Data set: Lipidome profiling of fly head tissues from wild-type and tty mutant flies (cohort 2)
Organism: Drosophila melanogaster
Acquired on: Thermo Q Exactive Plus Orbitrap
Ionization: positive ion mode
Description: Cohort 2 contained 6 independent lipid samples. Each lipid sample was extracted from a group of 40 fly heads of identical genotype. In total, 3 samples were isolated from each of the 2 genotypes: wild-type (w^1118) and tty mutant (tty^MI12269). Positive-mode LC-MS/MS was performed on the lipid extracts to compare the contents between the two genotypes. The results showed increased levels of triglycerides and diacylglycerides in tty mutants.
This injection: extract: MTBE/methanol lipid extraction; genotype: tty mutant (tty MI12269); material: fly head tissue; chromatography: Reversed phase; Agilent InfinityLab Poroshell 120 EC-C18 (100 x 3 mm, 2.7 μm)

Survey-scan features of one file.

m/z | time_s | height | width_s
365.220 | 374 | 1.2e5 | 13
691.434 | 376 | 1.4e5 | 15
735.460 | 376 | 1.1e5 | 15
713.447 | 376 | 1.3e5 | 14
713.949 | 378 | 1.1e5 | 15
647.408 | 379 | 1.5e5 | 15
625.395 | 379 | 1.4e5 | 14
669.421 | 380 | 1.6e5 | 16
603.382 | 382 | 1.2e5 | 15
625.897 | 382 | 1.0e5 | 13
481.146 | 387 | 2.0e5 | 13
367.235 | 389 | 3.2e5 | 14
476.191 | 391 | 2.6e5 | 12
348.274 | 391 | 1.3e5 | 12
327.141 | 391 | 1.1e5 | 12
305.159 | 392 | 1.4e5 | 9
492.398 | 393 | 4.0e5 | 11
436.316 | 393 | 3.2e5 | 14
474.227 | 393 | 2.4e5 | 11
796.568 | 393 | 1.3e5 | 12
399.238 | 394 | 2.8e5 | 15
459.164 | 394 | 2.4e5 | 15
1143.789 | 394 | 2.1e5 | 9
333.130 | 394 | 1.4e5 | 8
450.351 | 395 | 7.4e5 | 16
853.634 | 395 | 7.2e5 | 7
789.466 | 395 | 4.4e5 | 9
435.332 | 395 | 3.1e5 | 11
393.532 | 395 | 1.5e5 | 13
462.298 | 395 | 1.1e5 | 8
393.037 | 396 | 1.5e5 | 13
400.247 | 396 | 5.4e5 | 15
396.294 | 396 | 3.9e5 | 13
771.547 | 396 | 3.5e5 | 9
840.621 | 396 | 2.0e5 | 13
434.312 | 397 | 2.2e5 | 8
453.170 | 397 | 1.3e5 | 8
435.307 | 397 | 1.1e5 | 17
862.535 | 397 | 1.1e5 | 9
338.962 | 397 | 2.8e5 | 8
451.355 | 397 | 1.3e5 | 12
556.229 | 397 | 1.2e5 | 10
318.191 | 397 | 1.0e5 | 11
854.637 | 398 | 2.0e5 | 8
466.373 | 399 | 4.2e5 | 9
416.212 | 399 | 1.5e5 | 10
818.509 | 399 | 1.3e5 | 10
393.535 | 399 | 1.2e5 | 9
423.323 | 399 | 1.1e5 | 11
440.285 | 399 | 1.1e5 | 14
549.132 | 399 | 1.2e5 | 17
483.190 | 400 | 3.1e5 | 14
469.194 | 400 | 2.8e5 | 27
407.301 | 400 | 2.0e5 | 16
338.003 | 400 | 1.1e5 | 5
395.101 | 400 | 1.0e5 | 8
317.017 | 403 | 2.8e5 | 51
730.457 | 403 | 1.9e5 | 10
686.431 | 403 | 1.6e5 | 9
642.405 | 404 | 1.5e5 | 11
348.966 | 405 | 1.6e5 | 43
512.929 | 406 | 1.1e5 | 36
466.175 | 406 | 3.0e5 | 18
518.946 | 406 | 2.7e5 | 57
442.960 | 407 | 2.3e5 | 58
370.912 | 407 | 1.3e5 | 48
354.939 | 408 | 7.7e5 | 62
332.994 | 408 | 5.2e5 | 54
436.943 | 408 | 4.9e5 | 63
449.148 | 408 | 1.5e5 | 17
657.993 | 408 | 1.1e5 | 37
473.146 | 408 | 8.6e5 | 25
495.128 | 410 | 2.2e5 | 21
452.167 | 412 | 7.8e5 | 20
470.332 | 418 | 1.1e5 | 13
426.306 | 419 | 1.3e5 | 13
343.209 | 423 | 1.6e5 | 12
382.280 | 423 | 1.4e5 | 12
407.301 | 423 | 1.3e5 | 11
338.253 | 424 | 1.1e5 | 13
727.463 | 424 | 1.5e5 | 15
749.476 | 424 | 1.2e5 | 15
705.450 | 426 | 1.6e5 | 13
683.437 | 427 | 1.6e5 | 15
661.424 | 427 | 1.6e5 | 15
331.002 | 428 | 1.2e5 | 34
683.939 | 429 | 1.2e5 | 11
639.411 | 430 | 1.6e5 | 12
661.926 | 430 | 1.0e5 | 17
617.398 | 433 | 1.2e5 | 14
312.193 | 433 | 1.4e5 | 12
361.342 | 434 | 1.2e5 | 13
624.207 | 439 | 2.8e5 | 16
637.275 | 440 | 1.7e5 | 25
353.078 | 440 | 1.5e5 | 60
315.122 | 441 | 9.0e5 | 53
416.243 | 441 | 1.1e5 | 39
403.231 | 442 | 1.2e5 | 44
313.321 | 442 | 1.0e5 | 16
301.285 | 443 | 3.2e5 | 12
317.172 | 443 | 1.1e5 | 18
402.227 | 444 | 4.5e5 | 44
307.151 | 444 | 2.3e5 | 57
479.110 | 444 | 2.1e5 | 11
441.154 | 444 | 1.2e5 | 12
305.303 | 446 | 3.4e5 | 12
307.248 | 446 | 1.6e5 | 52
329.229 | 446 | 1.4e5 | 51
324.274 | 446 | 1.1e5 | 58
573.180 | 450 | 7.1e5 | 25
493.375 | 450 | 2.4e5 | 11
392.254 | 451 | 1.9e5 | 12
576.199 | 451 | 1.1e5 | 19
595.162 | 452 | 3.2e5 | 23
479.359 | 452 | 2.9e5 | 12
465.180 | 452 | 5.5e5 | 12
482.206 | 454 | 7.6e5 | 11
758.489 | 454 | 1.2e5 | 14
592.222 | 454 | 1.1e5 | 20
552.285 | 454 | 6.6e5 | 11
617.144 | 454 | 1.0e5 | 19
566.300 | 455 | 4.2e5 | 12
575.196 | 455 | 3.8e5 | 20
663.290 | 455 | 3.6e5 | 24
419.059 | 455 | 1.9e5 | 12
455.018 | 455 | 1.3e5 | 11
802.515 | 455 | 1.1e5 | 13
441.041 | 456 | 3.1e5 | 12
480.191 | 457 | 1.2e5 | 12
485.146 | 457 | 1.5e5 | 13
714.463 | 457 | 1.3e5 | 13
310.235 | 457 | 1.2e5 | 14
685.272 | 457 | 1.0e5 | 24
439.044 | 458 | 4.7e5 | 12
588.717 | 459 | 1.3e5 | 10
417.062 | 460 | 3.0e5 | 12
431.219 | 460 | 2.8e5 | 20
365.277 | 460 | 3.4e5 | 17
354.285 | 461 | 2.1e5 | 43
573.707 | 461 | 1.9e5 | 8
873.557 | 461 | 1.4e5 | 12
445.246 | 461 | 1.2e5 | 10
418.235 | 461 | 1.2e5 | 9
446.241 | 461 | 1.0e5 | 12
836.520 | 461 | 1.0e5 | 7
829.531 | 461 | 3.4e5 | 12
851.544 | 461 | 2.5e5 | 12
343.295 | 461 | 2.2e5 | 14
544.691 | 461 | 1.9e5 | 12
588.383 | 461 | 1.5e5 | 8
814.507 | 461 | 1.4e5 | 12
670.436 | 461 | 1.1e5 | 12
433.254 | 462 | 2.4e5 | 11
559.032 | 462 | 2.3e5 | 11
792.494 | 462 | 1.7e5 | 15
460.282 | 462 | 2.7e5 | 11
807.518 | 463 | 5.2e5 | 12
485.257 | 463 | 1.3e5 | 16
491.177 | 463 | 1.1e5 | 11
786.508 | 463 | 2.6e5 | 15
748.468 | 463 | 2.5e5 | 16
770.481 | 463 | 2.2e5 | 13
515.340 | 463 | 1.3e5 | 17
484.254 | 464 | 4.7e5 | 18
808.521 | 464 | 2.1e5 | 12
545.025 | 464 | 1.1e5 | 10
785.504 | 465 | 7.0e5 | 13
544.356 | 465 | 2.6e5 | 8
529.681 | 465 | 2.4e5 | 13
409.237 | 465 | 1.9e5 | 19
748.969 | 465 | 1.9e5 | 13
325.198 | 465 | 1.2e5 | 29
763.491 | 465 | 8.8e5 | 14
304.284 | 465 | 4.0e5 | 18
743.956 | 465 | 2.3e5 | 10
302.269 | 465 | 1.8e5 | 23
382.316 | 465 | 1.7e5 | 39
720.970 | 465 | 1.6e5 | 13
787.982 | 465 | 1.6e5 | 15
489.209 | 465 | 1.5e5 | 19
746.434 | 465 | 1.4e5 | 9
787.009 | 465 | 1.2e5 | 12
515.006 | 466 | 2.1e5 | 13
500.330 | 466 | 1.8e5 | 8
765.969 | 466 | 1.6e5 | 12
704.442 | 466 | 3.3e5 | 14
726.455 | 467 | 2.7e5 | 16
744.458 | 467 | 1.7e5 | 13
724.421 | 467 | 1.5e5 | 13
370.295 | 467 | 1.3e5 | 15
788.484 | 467 | 1.2e5 | 15
321.242 | 467 | 4.7e5 | 12
462.258 | 467 | 1.9e5 | 11
440.277 | 468 | 4.9e5 | 12
408.347 | 468 | 3.0e5 | 12
422.362 | 468 | 2.2e5 | 11
700.432 | 468 | 2.1e5 | 13
698.957 | 468 | 1.5e5 | 12
799.502 | 468 | 1.4e5 | 9
485.655 | 468 | 1.0e5 | 15
721.943 | 468 | 2.6e5 | 12
456.287 | 468 | 2.2e5 | 11
369.182 | 468 | 1.8e5 | 12
777.489 | 468 | 1.5e5 | 12
699.930 | 469 | 2.7e5 | 12
337.234 | 469 | 1.8e5 | 31
391.164 | 469 | 1.7e5 | 11
302.305 | 469 | 1.6e5 | 12
712.456 | 469 | 1.0e5 | 16
682.429 | 470 | 3.5e5 | 15
654.429 | 470 | 3.4e5 | 15
660.416 | 470 | 3.2e5 | 16
677.917 | 470 | 2.7e5 | 13
733.463 | 470 | 2.1e5 | 11
698.179 | 470 | 1.8e5 | 12
755.475 | 470 | 1.8e5 | 11
310.201 | 470 | 1.7e5 | 27
386.209 | 470 | 1.5e5 | 11
702.408 | 470 | 1.4e5 | 10
680.394 | 470 | 1.3e5 | 10
668.430 | 470 | 1.2e5 | 11
343.224 | 470 | 1.1e5 | 13
638.904 | 470 | 1.9e5 | 12
690.443 | 470 | 1.1e5 | 16
616.390 | 471 | 2.4e5 | 19
470.302 | 471 | 1.6e5 | 10
398.230 | 471 | 3.3e5 | 13
655.904 | 471 | 2.6e5 | 12
315.156 | 471 | 1.5e5 | 25
646.418 | 471 | 1.2e5 | 13
638.403 | 472 | 3.2e5 | 17
624.405 | 472 | 1.2e5 | 13
498.363 | 472 | 1.0e5 | 12
311.126 | 472 | 5.6e5 | 20
633.891 | 472 | 2.0e5 | 13
308.097 | 472 | 1.9e5 | 27
711.450 | 472 | 1.8e5 | 13
572.363 | 472 | 1.7e5 | 18
733.964 | 472 | 1.6e5 | 11
594.878 | 472 | 1.4e5 | 17
658.382 | 472 | 1.3e5 | 9
689.436 | 473 | 2.2e5 | 9
654.931 | 473 | 1.1e5 | 13
656.405 | 474 | 1.7e5 | 12
455.387 | 474 | 1.6e5 | 20
667.925 | 474 | 1.4e5 | 12
609.400 | 475 | 8.0e5 | 13
594.376 | 475 | 2.1e5 | 17
572.865 | 475 | 1.1e5 | 13
510.238 | 475 | 1.1e5 | 13
337.074 | 475 | 2.1e5 | 13
587.889 | 476 | 3.6e5 | 15
667.423 | 476 | 2.0e5 | 13
689.938 | 476 | 1.5e5 | 16
454.337 | 476 | 1.4e5 | 12
550.350 | 476 | 1.4e5 | 15
589.865 | 476 | 1.4e5 | 13
327.078 | 477 | 4.3e5 | 20
611.878 | 477 | 1.9e5 | 14
645.410 | 477 | 1.9e5 | 11
414.182 | 477 | 1.8e5 | 19
587.387 | 478 | 7.0e5 | 12
410.311 | 478 | 1.7e5 | 12
623.397 | 478 | 1.5e5 | 12
528.337 | 478 | 1.1e5 | 18
565.374 | 479 | 4.5e5 | 14
321.287 | 479 | 3.7e5 | 11
645.912 | 479 | 1.3e5 | 13
349.059 | 480 | 1.5e5 | 20
366.284 | 480 | 1.4e5 | 13
543.361 | 481 | 3.2e5 | 12
302.138 | 481 | 2.7e5 | 27
325.254 | 481 | 2.0e5 | 11
415.266 | 481 | 1.1e5 | 13
527.261 | 481 | 1.1e5 | 17
578.382 | 482 | 1.6e5 | 11
371.240 | 482 | 1.6e5 | 11
601.384 | 482 | 1.4e5 | 12
389.373 | 482 | 1.3e5 | 11
449.911 | 482 | 5.2e5 | 21
445.917 | 482 | 3.5e5 | 19
521.348 | 482 | 2.5e5 | 9
458.861 | 482 | 1.9e5 | 22
433.888 | 482 | 1.3e5 | 20
477.943 | 482 | 1.1e5 | 22
556.368 | 483 | 2.6e5 | 10
466.847 | 483 | 2.2e5 | 23
447.914 | 483 | 5.9e5 | 21
331.187 | 483 | 4.3e5 | 13
499.334 | 483 | 1.6e5 | 11
840.567 | 483 | 1.4e5 | 12
436.879 | 483 | 1.2e5 | 18
456.864 | 484 | 7.8e5 | 22
468.844 | 484 | 4.2e5 | 22
322.258 | 484 | 1.3e5 | 15
428.891 | 485 | 7.0e5 | 23
470.841 | 485 | 3.8e5 | 21
335.258 | 485 | 3.6e5 | 19
451.908 | 485 | 2.3e5 | 21
455.870 | 485 | 1.8e5 | 23
470.251 | 485 | 1.6e5 | 15
300.165 | 485 | 1.5e5 | 11
382.113 | 485 | 1.3e5 | 16
434.882 | 485 | 5.0e5 | 21
534.355 | 485 | 3.7e5 | 11
327.214 | 485 | 2.6e5 | 13
475.946 | 485 | 1.1e5 | 19
639.251 | 486 | 1.9e5 | 16
617.269 | 486 | 8.1e5 | 17
796.540 | 486 | 2.3e5 | 12
328.215 | 486 | 2.3e5 | 18
1006.651 | 486 | 2.0e5 | 8
1050.677 | 486 | 1.1e5 | 9
477.322 | 486 | 1.0e5 | 13
512.343 | 487 | 5.2e5 | 11
488.274 | 487 | 2.6e5 | 14
315.135 | 487 | 2.1e5 | 12
389.214 | 487 | 1.6e5 | 20
377.316 | 487 | 1.6e5 | 47
425.249 | 487 | 1.2e5 | 16
307.076 | 487 | 1.2e5 | 43
486.297 | 487 | 1.1e5 | 11
381.164 | 487 | 1.1e5 | 9
636.398 | 487 | 1.0e5 | 10
466.292 | 488 | 8.1e5 | 15
378.825 | 488 | 1.9e5 | 12
586.212 | 488 | 1.6e5 | 19
544.254 | 488 | 1.3e5 | 18
490.329 | 489 | 5.7e5 | 13
612.313 | 489 | 4.5e5 | 16
417.246 | 489 | 1.1e5 | 22
388.211 | 489 | 6.3e5 | 18
381.109 | 489 | 5.3e5 | 20
752.514 | 489 | 4.1e5 | 12
962.625 | 489 | 3.5e5 | 11
333.334 | 489 | 3.1e5 | 13
367.142 | 489 | 2.6e5 | 17
432.265 | 489 | 2.1e5 | 16
708.285 | 489 | 1.4e5 | 13
512.415 | 489 | 1.2e5 | 12
467.296 | 490 | 2.0e5 | 14
377.196 | 490 | 1.2e5 | 16
580.195 | 490 | 1.2e5 | 15
522.272 | 491 | 8.0e5 | 16
918.598 | 491 | 5.5e5 | 12
445.277 | 491 | 5.2e5 | 19
416.243 | 491 | 3.9e5 | 19
707.282 | 491 | 2.9e5 | 13
468.389 | 491 | 2.0e5 | 13
963.628 | 491 | 1.8e5 | 11
923.554 | 491 | 1.6e5 | 10
596.167 | 491 | 1.0e5 | 17
447.138 | 491 | 2.1e5 | 20
355.214 | 491 | 1.3e5 | 18
339.214 | 491 | 1.1e5 | 13
319.284 | 491 | 1.0e5 | 17
548.345 | 492 | 1.6e5 | 16
318.300 | 492 | 1.2e5 | 24
468.316 | 492 | 6.5e5 | 13
329.316 | 492 | 3.8e5 | 11
378.324 | 492 | 3.4e5 | 12
380.336 | 492 | 1.9e5 | 14
373.313 | 492 | 1.8e5 | 11
594.272 | 492 | 1.6e5 | 18
448.781 | 492 | 1.0e5 | 10
572.400 | 492 | 1.0e5 | 7
460.293 | 493 | 5.2e5 | 15
446.805 | 493 | 3.0e5 | 10
507.271 | 493 | 1.6e5 | 13
335.165 | 493 | 1.6e5 | 18
469.319 | 493 | 1.3e5 | 8
473.344 | 493 | 1.0e5 | 16
564.230 | 493 | 5.5e5 | 20
878.603 | 493 | 1.3e5 | 8
592.372 | 493 | 1.3e5 | 15
357.146 | 493 | 1.1e5 | 21
372.310 | 494 | 8.4e5 | 11
874.572 | 494 | 7.7e5 | 12
708.488 | 494 | 7.2e5 | 12
593.269 | 494 | 5.9e5 | 17
386.373 | 494 | 5.7e5 | 10
400.389 | 494 | 3.6e5 | 11
421.222 | 494 | 3.1e5 | 13
558.213 | 494 | 2.9e5 | 17
443.204 | 494 | 2.5e5 | 14
465.249 | 494 | 2.4e5 | 13
574.185 | 494 | 2.3e5 | 16
879.527 | 494 | 1.9e5 | 11
487.231 | 494 | 1.9e5 | 11
424.363 | 494 | 1.7e5 | 12
627.166 | 494 | 1.5e5 | 10
429.318 | 494 | 1.4e5 | 15
330.209 | 494 | 1.3e5 | 16
615.251 | 494 | 1.2e5 | 16
446.303 | 494 | 6.3e5 | 13
424.245 | 494 | 5.4e5 | 16
321.251 | 494 | 5.0e5 | 11
416.267 | 494 | 4.6e5 | 14
518.248 | 494 | 4.3e5 | 17
665.465 | 494 | 3.8e5 | 13
